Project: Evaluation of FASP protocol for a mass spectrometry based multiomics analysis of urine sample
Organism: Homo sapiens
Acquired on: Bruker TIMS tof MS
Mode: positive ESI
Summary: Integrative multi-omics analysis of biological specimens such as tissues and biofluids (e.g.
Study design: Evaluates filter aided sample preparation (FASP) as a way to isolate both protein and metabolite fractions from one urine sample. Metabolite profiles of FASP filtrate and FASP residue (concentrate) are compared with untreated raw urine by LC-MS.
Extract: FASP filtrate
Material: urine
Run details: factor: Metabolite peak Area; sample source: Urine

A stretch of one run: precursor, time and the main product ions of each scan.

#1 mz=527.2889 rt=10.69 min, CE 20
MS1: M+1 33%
- [43.0535, 4%]
- [61.0387, 100%]
- [95.0840, 5%]
- [119.0834, 4%]
- [126.9429, 4%]
- [133.0986, 4%]
- [145.0979, 5%]
- [159.1114, 4%]
- [161.1324, 7%]
- [173.1296, 8%]
- [199.1449, 6%]
- [255.2077, 25%]
- [256.2099, 13%]
- [273.2177, 22%]
- [291.2268, 9%]
- [352.1849, 6%]
- [431.2374, 10%]
- [432.2429, 4%]

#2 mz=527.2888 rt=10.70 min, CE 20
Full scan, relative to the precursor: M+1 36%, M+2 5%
- [44.0129, 9%]
- [61.0389, 100%]
- [73.0273, 5%]
- [133.0990, 5%]
- [135.1139, 12%]
- [145.0990, 13%]
- [147.1160, 5%]
- [159.1162, 5%]
- [173.1276, 7%]
- [215.1756, 11%]
- [255.2066, 57%]
- [256.2101, 9%]
- [273.2159, 48%]
- [274.2206, 18%]
- [291.2277, 32%]
- [431.2375, 17%]
- [432.2424, 9%]
- [527.2889, 9%]

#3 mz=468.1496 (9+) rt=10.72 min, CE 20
- [105.0688, 5%]
- [131.0841, 6%]
- [133.0990, 5%]
- [135.1160, 3%]
- [147.1151, 6%]
- [159.1151, 7%]
- [173.1294, 4%]
- [199.1466, 6%]
- [215.1758, 9%]
- [255.2074, 40%]
- [256.2101, 12%]
- [257.2157, 3%]
- [273.2184, 27%]
- [274.2220, 5%]
- [275.2230, 4%]
- [291.1162, 100%]
- [291.2261, 5%]
- [292.1190, 14%]

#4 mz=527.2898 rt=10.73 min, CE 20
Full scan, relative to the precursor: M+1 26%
- [61.0389, 100%]
- [133.0995, 5%]
- [145.0972, 5%]
- [147.1167, 4%]
- [159.1157, 4%]
- [173.1297, 6%]
- [199.1465, 4%]
- [201.1606, 4%]
- [215.1772, 5%]
- [237.0694, 4%]
- [255.2070, 28%]
- [256.2119, 6%]
- [273.2176, 41%]
- [274.2213, 6%]
- [291.2269, 19%]
- [292.2328, 3%]
- [351.2590, 5%]
- [431.2346, 6%]

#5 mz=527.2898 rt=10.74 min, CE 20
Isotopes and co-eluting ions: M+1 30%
- [44.0130, 7%]
- [61.0389, 100%]
- [62.0589, 4%]
- [133.0988, 7%]
- [135.1150, 6%]
- [141.0164, 6%]
- [145.0985, 5%]
- [159.1150, 4%]
- [161.1303, 7%]
- [173.1318, 8%]
- [215.1758, 8%]
- [255.2074, 55%]
- [256.2117, 4%]
- [273.2173, 35%]
- [274.2205, 4%]
- [291.2284, 25%]
- [351.2601, 4%]
- [431.2367, 11%]

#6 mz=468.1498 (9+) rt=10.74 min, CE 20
- [133.0988, 4%]
- [135.1156, 6%]
- [147.1141, 5%]
- [159.1133, 7%]
- [173.1300, 4%]
- [199.1457, 7%]
- [215.1764, 13%]
- [255.2072, 52%]
- [256.2108, 11%]
- [273.2172, 29%]
- [274.2210, 6%]
- [291.1168, 100%]
- [291.2290, 5%]
- [292.1204, 12%]

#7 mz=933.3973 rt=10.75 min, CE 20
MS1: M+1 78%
- [255.2090, 5%]
- [273.2181, 10%]
- [291.1162, 63%]
- [292.1207, 12%]
- [431.2403, 3%]
- [467.1462, 100%]
- [468.1492, 19%]
- [469.1511, 6%]

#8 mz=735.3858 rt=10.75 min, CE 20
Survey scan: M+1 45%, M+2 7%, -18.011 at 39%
- [139.0362, 6%]
- [170.0072, 4%]
- [209.1145, 100%]
- [210.1164, 5%]
- [251.1239, 88%]
- [252.1285, 22%]
- [255.2099, 7%]
- [269.1339, 33%]
- [270.1375, 3%]
- [308.0854, 3%]
- [355.1534, 3%]
- [410.2177, 3%]
- [413.1734, 3%]
- [490.2384, 4%]
- [678.5233, 4%]
- [733.3760, 3%]

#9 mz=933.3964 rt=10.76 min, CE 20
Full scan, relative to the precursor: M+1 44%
- [255.2071, 7%]
- [291.1166, 68%]
- [292.1201, 7%]
- [313.0999, 5%]
- [431.2346, 3%]
- [467.1452, 100%]
- [467.1737, 3%]
- [468.1481, 16%]
- [469.1507, 8%]
- [878.5723, 4%]

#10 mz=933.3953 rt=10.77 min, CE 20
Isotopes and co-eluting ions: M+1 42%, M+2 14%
- [215.1741, 3%]
- [269.1346, 3%]
- [273.2173, 5%]
- [281.0707, 4%]
- [291.1171, 93%]
- [291.2265, 5%]
- [292.1198, 27%]
- [293.1221, 4%]
- [314.0978, 4%]
- [449.2515, 3%]
- [467.1454, 100%]
- [468.1485, 30%]
- [581.4473, 4%]
- [727.4935, 4%]
- [839.6526, 4%]
- [931.8851, 7%]

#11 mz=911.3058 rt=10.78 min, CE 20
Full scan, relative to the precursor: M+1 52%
- [159.0899, 3%]
- [189.1588, 4%]
- [193.1176, 4%]
- [209.1157, 5%]
- [251.1236, 5%]
- [270.1389, 5%]
- [291.1158, 52%]
- [292.1184, 8%]
- [293.1229, 4%]
- [311.2076, 3%]
- [340.0558, 4%]
- [359.6509, 3%]
- [404.2210, 4%]
- [445.2191, 5%]
- [467.1444, 100%]
- [467.1763, 4%]
- [468.1500, 18%]
- [795.6258, 4%]

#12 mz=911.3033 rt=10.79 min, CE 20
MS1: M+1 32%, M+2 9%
- [141.0171, 5%]
- [200.1346, 7%]
- [251.1709, 5%]
- [266.1795, 6%]
- [269.1360, 10%]
- [273.1043, 5%]
- [291.1171, 100%]
- [292.1197, 25%]
- [313.2160, 5%]
- [323.1481, 5%]
- [366.0613, 6%]
- [431.2364, 5%]
- [444.3170, 5%]
- [465.1394, 7%]
- [465.2062, 4%]
- [467.1466, 98%]
- [467.1917, 6%]
- [468.1483, 20%]

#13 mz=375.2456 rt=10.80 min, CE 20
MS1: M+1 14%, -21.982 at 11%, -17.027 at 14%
- [55.0530, 26%]
- [61.0388, 6%]
- [83.0279, 5%]
- [87.0456, 30%]
- [97.0636, 26%]
- [135.1187, 23%]
- [163.1092, 10%]
- [168.0865, 32%]
- [170.8759, 30%]
- [181.0969, 17%]
- [192.0748, 17%]
- [209.0872, 12%]
- [220.1169, 31%]
- [315.1072, 17%]
- [331.2253, 23%]
- [348.1408, 23%]
- [358.7755, 10%]
- [375.2456, 100%]

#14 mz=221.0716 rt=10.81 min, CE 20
- [42.2091, 4%]
- [43.0529, 14%]
- [53.8653, 4%]
- [55.8136, 4%]
- [57.1911, 4%]
- [58.8866, 4%]
- [69.6738, 4%]
- [71.5625, 4%]
- [77.1839, 4%]
- [80.0488, 32%]
- [91.0520, 20%]
- [99.0778, 23%]
- [150.0217, 16%]
- [153.9558, 18%]
- [161.1295, 23%]
- [163.1491, 12%]
- [167.0344, 21%]
- [221.0708, 100%]

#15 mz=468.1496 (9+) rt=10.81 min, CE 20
- [119.0835, 6%]
- [121.0983, 9%]
- [131.0836, 7%]
- [133.0986, 12%]
- [135.1136, 15%]
- [141.0154, 6%]
- [147.1135, 11%]
- [161.1297, 7%]
- [173.1295, 12%]
- [199.1462, 10%]
- [215.1761, 9%]
- [216.1802, 7%]
- [255.2071, 62%]
- [256.2095, 14%]
- [273.2171, 48%]
- [274.2226, 7%]
- [291.1168, 100%]
- [292.1195, 10%]

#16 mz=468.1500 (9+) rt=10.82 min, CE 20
- [93.0674, 6%]
- [133.0993, 13%]
- [135.1143, 17%]
- [145.0993, 12%]
- [147.1140, 24%]
- [148.1186, 6%]
- [159.1146, 6%]
- [161.1308, 10%]
- [199.1460, 14%]
- [215.1767, 22%]
- [255.2077, 100%]
- [256.2098, 28%]
- [273.2171, 75%]
- [274.2202, 22%]
- [291.1164, 99%]
- [291.2279, 17%]
- [292.1197, 10%]
- [292.2328, 9%]

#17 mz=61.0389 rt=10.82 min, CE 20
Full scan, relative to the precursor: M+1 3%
- [42.0377, 100%]

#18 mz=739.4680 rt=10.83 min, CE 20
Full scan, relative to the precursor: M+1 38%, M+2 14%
- [117.0691, 10%]
- [153.0533, 6%]
- [159.1131, 6%]
- [161.1309, 15%]
- [171.0587, 8%]
- [173.1279, 7%]
- [212.1002, 6%]
- [255.2081, 73%]
- [255.2603, 6%]
- [256.2098, 44%]
- [269.1348, 6%]
- [273.2197, 33%]
- [276.1278, 7%]
- [305.1820, 7%]
- [431.2369, 100%]
- [432.2395, 21%]
- [489.2371, 7%]
- [739.4681, 12%]

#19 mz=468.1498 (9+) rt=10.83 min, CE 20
- [105.0676, 6%]
- [133.1010, 8%]
- [145.1000, 9%]
- [147.1151, 13%]
- [159.1142, 12%]
- [161.1303, 8%]
- [173.1292, 10%]
- [185.1305, 15%]
- [199.1447, 22%]
- [201.1626, 6%]
- [215.1767, 18%]
- [255.2072, 100%]
- [256.2107, 15%]
- [273.2181, 78%]
- [274.2217, 17%]
- [291.1168, 73%]
- [291.2274, 7%]
- [292.1205, 9%]

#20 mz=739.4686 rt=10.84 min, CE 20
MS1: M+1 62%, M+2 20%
- [133.0978, 11%]
- [145.0991, 10%]
- [146.1021, 8%]
- [147.1146, 10%]
- [153.0516, 6%]
- [161.1295, 19%]
- [173.1305, 8%]
- [187.1442, 12%]
- [255.2071, 91%]
- [256.2110, 32%]
- [273.2174, 27%]
- [274.2227, 8%]
- [293.1659, 6%]
- [431.2374, 100%]
- [432.2420, 21%]
- [433.2430, 15%]
- [449.2430, 9%]
- [489.2436, 6%]

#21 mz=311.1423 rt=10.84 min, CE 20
- [41.0377, 28%]
- [45.0324, 20%]
- [54.0408, 22%]
- [57.0689, 20%]
- [71.0450, 27%]
- [97.0624, 17%]
- [116.0497, 22%]
- [131.0516, 23%]
- [139.0386, 24%]
- [147.1153, 19%]
- [148.0510, 18%]
- [172.9741, 23%]
- [197.0451, 18%]
- [209.1161, 100%]
- [265.1762, 26%]
- [269.1678, 24%]
- [270.0993, 18%]
- [311.1404, 27%]

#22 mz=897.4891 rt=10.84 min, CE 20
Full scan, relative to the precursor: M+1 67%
- [138.9213, 5%]
- [147.1124, 6%]
- [199.1447, 5%]
- [213.1611, 4%]
- [255.2076, 68%]
- [256.2102, 15%]
- [273.2192, 19%]
- [287.1771, 4%]
- [291.1152, 6%]
- [333.1590, 5%]
- [413.0844, 6%]
- [431.2358, 100%]
- [432.2410, 18%]
- [449.2458, 6%]
- [625.2781, 5%]
- [721.4555, 10%]
- [722.4697, 12%]
- [897.4789, 12%]

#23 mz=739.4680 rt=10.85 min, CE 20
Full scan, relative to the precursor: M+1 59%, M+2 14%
- [119.0823, 7%]
- [145.0973, 8%]
- [147.1161, 13%]
- [161.1297, 8%]
- [173.1314, 6%]
- [175.1441, 5%]
- [199.1456, 6%]
- [255.2077, 79%]
- [255.2324, 9%]
- [256.2110, 28%]
- [273.2181, 30%]
- [274.2201, 6%]
- [431.2370, 100%]
- [432.2424, 21%]
- [433.2486, 9%]
- [449.2444, 6%]
- [450.2508, 5%]
- [489.2345, 6%]

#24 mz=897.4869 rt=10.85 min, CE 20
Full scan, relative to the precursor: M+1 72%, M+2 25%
- [159.0282, 5%]
- [192.1444, 5%]
- [196.0731, 5%]
- [201.1617, 6%]
- [255.2074, 64%]
- [256.2067, 9%]
- [273.2156, 25%]
- [275.2277, 6%]
- [431.2369, 100%]
- [432.2400, 19%]
- [433.2455, 7%]
- [449.2494, 10%]
- [450.2526, 5%]
- [464.7595, 5%]
- [665.2368, 7%]
- [722.4559, 9%]
- [739.4641, 8%]
- [815.1584, 7%]

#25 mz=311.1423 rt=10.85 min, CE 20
- [45.0343, 41%]
- [55.0525, 95%]
- [57.0695, 69%]
- [73.0261, 60%]
- [83.0219, 41%]
- [121.0262, 30%]
- [135.0423, 31%]
- [135.1182, 31%]
- [139.0383, 30%]
- [140.0162, 48%]
- [145.1016, 37%]
- [153.0562, 34%]
- [157.0996, 39%]
- [167.1385, 49%]
- [174.9446, 30%]
- [209.1152, 100%]
- [265.2479, 34%]
- [311.1382, 52%]

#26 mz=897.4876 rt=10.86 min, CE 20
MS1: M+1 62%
- [105.0681, 7%]
- [151.1458, 7%]
- [174.0266, 7%]
- [184.0685, 7%]
- [199.1426, 9%]
- [255.2079, 100%]
- [256.2094, 32%]
- [273.2166, 28%]
- [274.2206, 12%]
- [431.2382, 88%]
- [432.2411, 46%]
- [433.2373, 10%]
- [449.2488, 14%]
- [450.2526, 8%]
- [625.2769, 7%]
- [721.4486, 7%]
- [724.4695, 7%]
- [897.4884, 7%]

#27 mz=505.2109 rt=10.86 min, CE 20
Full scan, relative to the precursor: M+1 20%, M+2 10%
- [62.0603, 4%]
- [95.0840, 6%]
- [114.0654, 3%]
- [137.0569, 4%]
- [139.0379, 4%]
- [153.0534, 5%]
- [191.0446, 4%]
- [209.1146, 100%]
- [210.1179, 4%]
- [251.1242, 50%]
- [252.1290, 15%]
- [269.1353, 6%]
- [328.1514, 4%]
- [330.2001, 5%]
- [332.2158, 4%]
- [409.1430, 4%]
- [505.2144, 5%]

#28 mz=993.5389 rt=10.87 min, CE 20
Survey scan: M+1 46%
- [61.0385, 22%]
- [61.0494, 6%]
- [177.0399, 8%]
- [237.0662, 10%]
- [255.2056, 21%]
- [256.2076, 7%]
- [273.2164, 60%]
- [274.2203, 14%]
- [291.2273, 23%]
- [351.2586, 17%]
- [431.2342, 15%]
- [489.2543, 5%]
- [509.2802, 5%]
- [527.2902, 100%]
- [527.3765, 7%]
- [528.2914, 40%]
- [529.2906, 13%]
- [957.2448, 7%]

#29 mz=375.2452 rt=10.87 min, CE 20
- [52.9993, 15%]
- [59.0314, 3%]
- [100.9658, 10%]
- [114.0654, 14%]
- [182.0584, 6%]
- [183.1121, 14%]
- [233.1311, 7%]
- [240.2312, 7%]
- [248.1021, 11%]
- [257.1628, 11%]
- [271.2091, 16%]
- [303.0710, 12%]
- [331.2212, 7%]
- [335.2168, 14%]
- [340.2155, 10%]
- [341.2392, 16%]
- [359.2527, 10%]
- [375.2451, 100%]

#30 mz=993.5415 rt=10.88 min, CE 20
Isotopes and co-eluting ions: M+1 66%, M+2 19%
- [61.0388, 20%]
- [141.0151, 6%]
- [175.1110, 5%]
- [219.0621, 6%]
- [237.0708, 11%]
- [255.2079, 32%]
- [256.2097, 5%]
- [273.2186, 74%]
- [291.2264, 19%]
- [333.2023, 5%]
- [367.2349, 8%]
- [431.2397, 19%]
- [432.2486, 8%]
- [449.2483, 7%]
- [452.1771, 4%]
- [527.2899, 100%]
- [528.2910, 23%]
- [529.2958, 10%]

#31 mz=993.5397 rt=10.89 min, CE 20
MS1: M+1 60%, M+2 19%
- [61.0387, 23%]
- [87.0539, 5%]
- [131.0802, 5%]
- [137.0936, 5%]
- [255.2066, 16%]
- [273.2168, 28%]
- [274.2126, 5%]
- [292.2318, 7%]
- [304.1919, 6%]
- [351.0478, 4%]
- [351.2622, 6%]
- [449.2454, 12%]
- [511.0667, 4%]
- [527.2905, 100%]
- [528.2930, 35%]
- [529.2917, 20%]
- [740.4685, 4%]
- [928.3472, 10%]

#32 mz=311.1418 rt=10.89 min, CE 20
- [43.0165, 43%]
- [45.0334, 51%]
- [46.0388, 23%]
- [46.0643, 35%]
- [81.0692, 22%]
- [84.0418, 20%]
- [121.3784, 15%]
- [125.0209, 23%]
- [126.9694, 25%]
- [132.9946, 22%]
- [146.0676, 19%]
- [147.0742, 19%]
- [172.9711, 17%]
- [178.0562, 15%]
- [180.9790, 14%]
- [209.1150, 100%]
- [251.1216, 21%]
- [262.1113, 18%]

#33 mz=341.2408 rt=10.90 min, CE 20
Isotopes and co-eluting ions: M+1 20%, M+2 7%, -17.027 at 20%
- [55.9320, 54%]
- [69.0685, 100%]
- [117.0564, 42%]
- [121.0649, 29%]
- [129.0677, 57%]
- [143.0833, 31%]
- [163.1431, 46%]
- [166.0854, 35%]
- [173.0617, 57%]
- [199.1472, 33%]
- [201.1632, 35%]
- [204.9962, 48%]
- [206.1568, 49%]
- [239.1751, 38%]
- [259.1223, 39%]
- [270.0113, 43%]
- [287.1591, 35%]
- [341.2422, 81%]

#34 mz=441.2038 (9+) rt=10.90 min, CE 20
- [43.0538, 33%]
- [44.0266, 33%]
- [45.0326, 100%]
- [46.0352, 38%]
- [61.0406, 27%]
- [85.0548, 23%]
- [131.0821, 28%]
- [151.1111, 26%]
- [202.1637, 22%]
- [217.0287, 28%]
- [265.1573, 25%]
- [265.1711, 52%]
- [312.1176, 27%]
- [315.1785, 32%]
- [316.1765, 26%]
- [316.1930, 22%]
- [359.2938, 22%]
- [686.3643, 25%]

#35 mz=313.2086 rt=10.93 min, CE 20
- [41.0377, 24%]
- [45.0318, 60%]
- [55.0533, 100%]
- [56.9738, 22%]
- [57.0697, 21%]
- [69.0807, 28%]
- [81.0664, 23%]
- [83.0845, 46%]
- [84.0870, 29%]
- [130.0485, 42%]
- [131.0480, 24%]
- [137.1288, 34%]
- [147.0741, 24%]
- [161.0457, 29%]
- [167.1361, 25%]
- [184.1686, 23%]
- [294.2082, 23%]
- [296.1803, 37%]

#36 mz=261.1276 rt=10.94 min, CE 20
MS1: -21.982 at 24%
- [44.0120, 35%]
- [55.0530, 100%]
- [67.9347, 5%]
- [72.0781, 34%]
- [95.0223, 18%]
- [117.0680, 22%]
- [132.0791, 23%]
- [143.9192, 5%]
- [154.9965, 5%]
- [261.1237, 59%]

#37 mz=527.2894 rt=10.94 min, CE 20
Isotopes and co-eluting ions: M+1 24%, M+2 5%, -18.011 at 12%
- [44.0129, 9%]
- [61.0387, 100%]
- [62.0445, 10%]
- [133.0973, 8%]
- [141.0158, 13%]
- [147.1143, 11%]
- [149.1270, 7%]
- [159.1121, 10%]
- [161.1308, 7%]
- [189.1573, 8%]
- [199.1467, 7%]
- [255.2067, 46%]
- [256.2090, 8%]
- [273.2162, 35%]
- [274.2184, 7%]
- [291.2265, 8%]
- [431.2376, 8%]
- [489.2393, 10%]

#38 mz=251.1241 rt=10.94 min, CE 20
- [45.1251, 4%]
- [55.0528, 22%]
- [57.0702, 17%]
- [65.0362, 21%]
- [109.0619, 14%]
- [109.1031, 32%]
- [131.0837, 32%]
- [135.0423, 21%]
- [135.0787, 13%]
- [145.9650, 20%]
- [153.0534, 41%]
- [160.1098, 16%]
- [163.0767, 20%]
- [209.1154, 100%]
- [209.1664, 10%]
- [210.1135, 10%]
- [235.1458, 8%]
- [238.1592, 14%]

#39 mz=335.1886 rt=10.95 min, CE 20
- [41.6230, 14%]
- [43.5926, 14%]
- [61.0393, 77%]
- [82.3890, 15%]
- [135.0770, 58%]
- [137.0581, 76%]
- [158.8636, 67%]
- [159.1148, 53%]
- [164.1408, 67%]
- [166.0850, 68%]
- [189.1356, 85%]
- [199.0377, 68%]
- [206.1561, 45%]
- [219.1709, 56%]
- [271.2031, 65%]
- [271.2576, 30%]
- [317.1674, 44%]
- [335.1871, 100%]

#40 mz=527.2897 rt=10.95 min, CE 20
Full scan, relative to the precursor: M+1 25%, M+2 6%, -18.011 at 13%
- [43.0536, 3%]
- [44.0131, 4%]
- [57.0692, 4%]
- [61.0386, 100%]
- [62.0345, 4%]
- [133.1001, 3%]
- [141.0151, 5%]
- [147.1156, 3%]
- [161.1311, 5%]
- [173.1312, 3%]
- [185.1304, 4%]
- [199.1470, 3%]
- [255.2075, 26%]
- [256.2096, 6%]
- [273.2169, 22%]
- [274.2264, 3%]
- [291.2274, 13%]

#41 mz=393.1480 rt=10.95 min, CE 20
- [44.0493, 53%]
- [55.0532, 39%]
- [57.0687, 100%]
- [98.9835, 44%]
- [104.0556, 38%]
- [105.0699, 57%]
- [132.0789, 41%]
- [145.9699, 38%]
- [161.1337, 52%]
- [210.0878, 45%]
- [218.1191, 40%]
- [219.1270, 67%]
- [264.1422, 47%]
- [265.2657, 40%]
- [299.1989, 43%]
- [335.2215, 31%]
- [350.1289, 34%]
- [393.1455, 46%]

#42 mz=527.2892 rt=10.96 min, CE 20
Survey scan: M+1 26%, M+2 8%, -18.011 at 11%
- [44.0126, 7%]
- [45.0345, 3%]
- [61.0389, 100%]
- [62.0602, 3%]
- [133.1001, 7%]
- [135.1151, 3%]
- [141.0162, 10%]
- [159.1140, 4%]
- [173.1269, 6%]
- [215.1770, 4%]
- [255.2072, 37%]
- [273.2180, 20%]
- [274.2218, 9%]
- [291.2282, 14%]
- [292.2342, 4%]
- [431.2380, 5%]
- [489.2346, 7%]
- [527.2924, 5%]

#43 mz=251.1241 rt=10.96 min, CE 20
- [43.0167, 54%]
- [57.0765, 14%]
- [57.4032, 17%]
- [57.6793, 14%]
- [57.6866, 7%]
- [61.9355, 7%]
- [63.3986, 8%]
- [64.6563, 7%]
- [66.7134, 7%]
- [121.0623, 39%]
- [139.0360, 38%]
- [147.1139, 37%]
- [155.0827, 10%]
- [165.0682, 21%]
- [197.1312, 54%]
- [207.1617, 33%]
- [209.1179, 100%]
- [210.1182, 39%]

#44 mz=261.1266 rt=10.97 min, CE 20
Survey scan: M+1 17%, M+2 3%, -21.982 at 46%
- [43.9920, 13%]
- [67.0543, 37%]
- [79.0526, 57%]
- [115.0552, 62%]
- [126.0834, 13%]
- [130.0732, 54%]
- [155.1727, 13%]
- [161.0597, 59%]
- [161.1336, 59%]
- [165.8585, 13%]
- [178.2153, 13%]
- [187.1239, 100%]
- [205.0002, 49%]
- [205.0701, 13%]
- [208.1743, 13%]
- [214.1169, 44%]
- [233.2156, 13%]
- [261.1249, 41%]

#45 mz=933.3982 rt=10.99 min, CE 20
- [141.0167, 10%]
- [167.0913, 11%]
- [273.2200, 15%]
- [291.1169, 10%]
- [293.1691, 7%]
- [331.5878, 8%]
- [333.1269, 7%]
- [334.0229, 8%]
- [424.1729, 7%]
- [449.1331, 18%]
- [467.1450, 100%]
- [468.1524, 18%]
- [469.1517, 11%]
- [489.2395, 18%]
- [647.1166, 13%]
- [649.3412, 10%]
- [835.6312, 8%]
- [849.8297, 10%]

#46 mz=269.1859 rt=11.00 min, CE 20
- [43.0415, 42%]
- [45.0328, 41%]
- [67.0557, 100%]
- [69.0692, 28%]
- [81.0701, 74%]
- [94.0709, 39%]
- [109.1053, 41%]
- [125.0619, 30%]
- [128.0607, 38%]
- [140.0572, 36%]
- [168.0881, 41%]
- [185.1295, 28%]
- [202.1365, 31%]
- [209.1144, 62%]
- [225.1593, 29%]
- [227.1751, 36%]
- [238.2644, 34%]
- [251.1775, 60%]

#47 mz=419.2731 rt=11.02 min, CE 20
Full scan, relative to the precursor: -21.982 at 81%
- [52.9464, 3%]
- [57.8898, 3%]
- [62.0147, 3%]
- [103.9836, 17%]
- [123.1155, 12%]
- [138.9050, 14%]
- [158.0683, 18%]
- [203.0820, 7%]
- [213.1613, 17%]
- [239.2645, 3%]
- [245.1474, 15%]
- [283.2674, 8%]
- [327.2103, 11%]
- [362.2011, 11%]
- [371.1246, 9%]
- [375.2293, 10%]
- [401.2274, 13%]
- [419.2730, 100%]

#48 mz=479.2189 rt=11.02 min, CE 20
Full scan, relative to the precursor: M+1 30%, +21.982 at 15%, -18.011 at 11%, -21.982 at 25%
- [44.9289, 8%]
- [61.0397, 61%]
- [69.8970, 8%]
- [70.0338, 8%]
- [95.1299, 8%]
- [183.0778, 33%]
- [188.9472, 9%]
- [227.0361, 27%]
- [255.2023, 31%]
- [285.1429, 35%]
- [303.1309, 25%]
- [303.1894, 100%]
- [305.1675, 41%]
- [305.2015, 33%]
- [359.1304, 32%]
- [463.2161, 38%]
- [470.3513, 40%]
- [479.2133, 55%]

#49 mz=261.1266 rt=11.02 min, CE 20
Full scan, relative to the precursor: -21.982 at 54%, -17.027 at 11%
- [43.0174, 46%]
- [53.0378, 30%]
- [62.9514, 8%]
- [66.9074, 8%]
- [107.0482, 60%]
- [117.0679, 53%]
- [122.9685, 8%]
- [130.9761, 17%]
- [134.8940, 8%]
- [141.9576, 32%]
- [144.8597, 8%]
- [160.8661, 62%]
- [179.1082, 8%]
- [227.0191, 8%]
- [261.1245, 100%]

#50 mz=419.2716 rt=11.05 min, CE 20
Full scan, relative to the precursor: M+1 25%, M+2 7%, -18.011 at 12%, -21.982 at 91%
- [62.0423, 16%]
- [105.0682, 31%]
- [124.9972, 28%]
- [130.0643, 28%]
- [132.9698, 26%]
- [137.1671, 6%]
- [181.9290, 25%]
- [200.1439, 5%]
- [225.1427, 5%]
- [227.0361, 18%]
- [229.8126, 5%]
- [246.0735, 20%]
- [253.1556, 21%]
- [268.7994, 5%]
- [318.0383, 17%]
- [340.1458, 15%]
- [341.1312, 35%]
- [419.2679, 100%]

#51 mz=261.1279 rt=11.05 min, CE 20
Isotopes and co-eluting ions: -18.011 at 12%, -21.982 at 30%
- [56.0475, 32%]
- [65.0363, 24%]
- [71.9510, 15%]
- [91.0536, 45%]
- [117.0678, 31%]
- [187.0724, 24%]
- [200.9452, 5%]
- [230.9890, 32%]
- [236.9920, 5%]
- [249.9247, 5%]
- [261.1293, 100%]

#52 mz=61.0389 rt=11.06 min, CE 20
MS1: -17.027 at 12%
- [58.4339, 100%]

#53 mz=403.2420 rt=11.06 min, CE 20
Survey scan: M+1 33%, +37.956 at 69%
- [55.0541, 36%]
- [93.0672, 31%]
- [118.9395, 22%]
- [123.0486, 33%]
- [135.0418, 20%]
- [157.0990, 22%]
- [184.0686, 31%]
- [193.1000, 24%]
- [196.1202, 28%]
- [209.1866, 26%]
- [261.1824, 25%]
- [269.1880, 19%]
- [300.0412, 27%]
- [307.2037, 20%]
- [322.1964, 24%]
- [325.1722, 42%]
- [343.1160, 25%]
- [403.2407, 100%]

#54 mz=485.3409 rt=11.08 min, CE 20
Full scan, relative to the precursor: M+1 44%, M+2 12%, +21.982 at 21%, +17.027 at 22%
- [45.0329, 100%]
- [105.0648, 33%]
- [127.8615, 4%]
- [150.9667, 22%]
- [178.0391, 4%]
- [203.1415, 18%]
- [210.1747, 4%]
- [218.0815, 4%]
- [251.1235, 25%]
- [308.1873, 19%]
- [309.2012, 13%]
- [310.2028, 12%]
- [311.2173, 34%]
- [315.1713, 17%]
- [359.1984, 17%]
- [373.2283, 13%]
- [404.1038, 15%]
- [431.2389, 16%]

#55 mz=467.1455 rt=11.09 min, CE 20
- [79.0524, 23%]
- [161.0922, 24%]
- [173.1319, 38%]
- [179.1403, 31%]
- [217.0286, 43%]
- [228.9132, 25%]
- [231.5858, 32%]
- [249.1845, 26%]
- [255.2067, 24%]
- [256.2055, 23%]
- [273.1766, 32%]
- [273.2103, 28%]
- [321.0757, 34%]
- [335.1274, 26%]
- [339.1560, 24%]
- [405.8180, 28%]
- [449.1430, 30%]
- [467.1466, 100%]

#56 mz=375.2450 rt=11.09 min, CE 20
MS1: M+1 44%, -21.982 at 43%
- [58.8890, 4%]
- [77.0360, 28%]
- [105.9045, 4%]
- [125.8276, 4%]
- [168.0920, 23%]
- [205.8632, 4%]
- [207.8959, 22%]
- [217.2004, 4%]
- [231.2057, 21%]
- [247.0705, 4%]
- [253.9789, 33%]
- [255.0449, 10%]
- [266.0724, 18%]
- [268.1403, 18%]
- [298.0684, 4%]
- [313.8775, 18%]
- [323.0188, 21%]
- [375.2444, 100%]

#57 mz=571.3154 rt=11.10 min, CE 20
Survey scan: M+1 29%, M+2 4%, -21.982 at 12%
- [61.0391, 100%]
- [124.0811, 43%]
- [137.0933, 32%]
- [141.0161, 57%]
- [161.1278, 31%]
- [163.1452, 29%]
- [243.1721, 25%]
- [257.2128, 27%]
- [299.2322, 53%]
- [300.2325, 36%]
- [317.2433, 77%]
- [318.2484, 30%]
- [335.2487, 27%]
- [368.0133, 32%]
- [466.2549, 34%]
- [479.2060, 27%]
- [513.1552, 37%]
- [543.3806, 27%]

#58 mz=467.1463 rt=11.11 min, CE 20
- [43.0538, 21%]
- [57.0682, 43%]
- [119.0079, 21%]
- [121.0618, 14%]
- [136.0464, 42%]
- [173.1288, 20%]
- [175.0673, 15%]
- [217.0286, 19%]
- [230.1084, 15%]
- [291.1205, 32%]
- [337.1701, 19%]
- [341.9670, 20%]
- [342.0566, 24%]
- [343.2381, 18%]
- [387.1340, 25%]
- [393.0778, 17%]
- [449.1390, 33%]
- [467.1476, 100%]

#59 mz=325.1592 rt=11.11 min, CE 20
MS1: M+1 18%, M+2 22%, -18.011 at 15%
- [45.0016, 18%]
- [71.0846, 58%]
- [102.0581, 18%]
- [129.0642, 72%]
- [165.0174, 96%]
- [184.0747, 32%]
- [203.0562, 18%]
- [239.2913, 18%]
- [241.2137, 100%]
- [246.8136, 18%]
- [279.1664, 52%]
- [280.9653, 18%]
- [287.1506, 18%]
- [325.1607, 76%]

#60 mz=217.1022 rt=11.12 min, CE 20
- [43.0538, 100%]
- [44.2509, 16%]
- [44.2823, 16%]
- [53.0368, 66%]
- [57.2672, 16%]
- [58.0274, 93%]
- [62.3716, 16%]
- [83.0351, 16%]
- [86.4582, 16%]
- [97.2386, 16%]
- [104.9394, 16%]
- [121.0726, 82%]
- [129.1729, 16%]
- [151.7498, 16%]
- [156.9792, 16%]
- [170.1139, 16%]
- [187.0464, 16%]
- [217.1028, 75%]
